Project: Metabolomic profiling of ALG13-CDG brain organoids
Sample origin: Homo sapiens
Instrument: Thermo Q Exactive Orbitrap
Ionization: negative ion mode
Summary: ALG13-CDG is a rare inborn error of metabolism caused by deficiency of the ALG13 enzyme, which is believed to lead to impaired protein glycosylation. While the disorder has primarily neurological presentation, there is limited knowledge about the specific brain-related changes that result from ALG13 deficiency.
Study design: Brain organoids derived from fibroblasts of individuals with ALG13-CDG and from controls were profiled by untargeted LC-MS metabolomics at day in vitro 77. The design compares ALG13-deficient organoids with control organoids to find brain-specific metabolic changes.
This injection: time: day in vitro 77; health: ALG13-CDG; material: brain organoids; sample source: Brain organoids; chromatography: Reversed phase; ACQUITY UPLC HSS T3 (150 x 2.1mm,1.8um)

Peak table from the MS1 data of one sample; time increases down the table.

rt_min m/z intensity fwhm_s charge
28.19 283.204 6.3e5 11 -
28.21 328.249 7.7e6 13 -
28.21 320.181 2.3e6 11 -
28.21 370.223 1.8e6 11 1
28.22 365.281 1.1e6 26 1
28.23 409.307 9.8e6 10 1
28.23 368.244 1.3e6 71 -
28.23 405.260 5.8e5 10 -
28.24 692.522 8.3e5 9 1
28.26 325.249 1.3e7 12 1
28.26 265.228 4.3e6 13 1
28.26 324.217 3.7e6 12 1
28.26 320.199 1.6e6 17 -
28.26 309.254 8.6e5 13 -
28.26 511.376 8.6e5 16 -
28.26 567.439 6.1e5 10 -
28.27 344.243 1.7e7 17 -
28.27 409.271 1.2e6 16 1
28.27 439.318 6.5e5 18 -
28.28 252.160 2.0e6 12 1
28.28 347.233 7.1e5 12 -
28.29 428.285 6.5e5 14 -
28.30 345.247 3.2e6 16 -
28.30 328.223 1.4e6 16 1
28.31 296.223 1.1e6 20 1
28.32 337.286 4.5e6 12 1
28.32 310.238 3.0e6 11 1
28.32 293.179 9.0e5 9 -
28.35 264.197 6.4e6 13 1
28.35 427.282 2.5e6 15 -
28.35 220.134 1.8e6 12 -
28.36 358.259 4.5e6 14 1
28.36 294.207 1.2e6 14 -
28.36 361.270 7.7e5 10 -
28.37 309.207 1.6e6 11 1
28.38 285.207 2.3e6 11 1
28.39 463.318 1.5e6 13 1
28.40 419.105 7.9e5 34 -
28.41 371.327 4.1e6 12 1
28.41 332.223 1.2e6 13 1
28.42 452.386 7.3e5 10 1
28.43 108.996 1.1e6 28 -
28.43 392.364 7.9e5 11 1
28.44 407.291 1.5e6 12 1
28.45 270.207 1.7e6 13 1
28.47 425.302 4.1e6 10 1
28.47 314.233 3.8e6 11 1
28.48 351.265 1.5e7 11 1
28.48 411.286 2.6e6 48 1
28.48 329.252 1.5e6 9 -
28.48 254.213 8.8e5 10 -
28.48 387.242 5.4e5 11 -
28.49 128.108 2.0e6 11 -
28.49 268.228 1.7e6 9 1
28.49 222.150 1.3e6 11 1
28.49 419.291 1.1e6 20 -
28.50 327.236 1.7e7 3 -
28.50 349.285 6.5e5 15 -
28.51 453.370 9.7e6 10 1
28.51 393.348 5.1e6 11 1
28.51 269.212 1.5e6 9 -
28.51 357.275 8.3e5 11 -
28.54 398.291 1.3e6 9 1
28.54 371.291 8.9e5 16 -
28.54 355.296 6.2e5 10 -
28.55 266.212 1.3e7 9 1
28.55 302.189 2.1e6 9 1
28.55 354.264 1.8e6 9 1
28.55 533.433 7.0e5 7 1
28.55 257.212 6.0e5 10 -
28.56 393.275 2.0e6 7 1
28.56 493.365 9.6e5 7 1
28.56 429.325 8.9e5 11 1
28.57 453.297 7.7e5 10 -
28.59 185.155 2.2e6 6 1
28.59 423.286 1.3e6 7 1
28.59 363.264 1.2e6 6 1
28.59 451.318 9.0e5 18 1
28.59 79.956 5.8e5 5 -
28.60 362.196 7.8e5 8 -
28.61 130.944 1.7e7 18 -
28.61 346.202 2.7e6 10 1
28.62 96.959 4.4e6 3 -
28.62 233.155 2.0e6 13 1
28.62 299.108 1.4e6 6 -
28.62 370.259 1.2e6 14 1
28.62 95.952 9.8e5 3 -
28.62 96.959 8.0e5 5 -
28.62 685.447 5.6e5 13 -
28.63 309.254 6.1e5 16 -
28.64 598.309 1.4e6 13 1
28.64 553.285 2.1e6 11 1
28.64 667.286 8.1e5 11 -
28.65 716.517 7.7e6 6 1
28.65 531.304 6.8e6 6 1
28.65 79.957 5.0e6 6 -
28.65 365.073 4.7e6 8 1
28.65 95.952 2.3e6 10 -
28.65 676.450 1.6e6 5 1
28.66 732.511 1.6e7 10 1
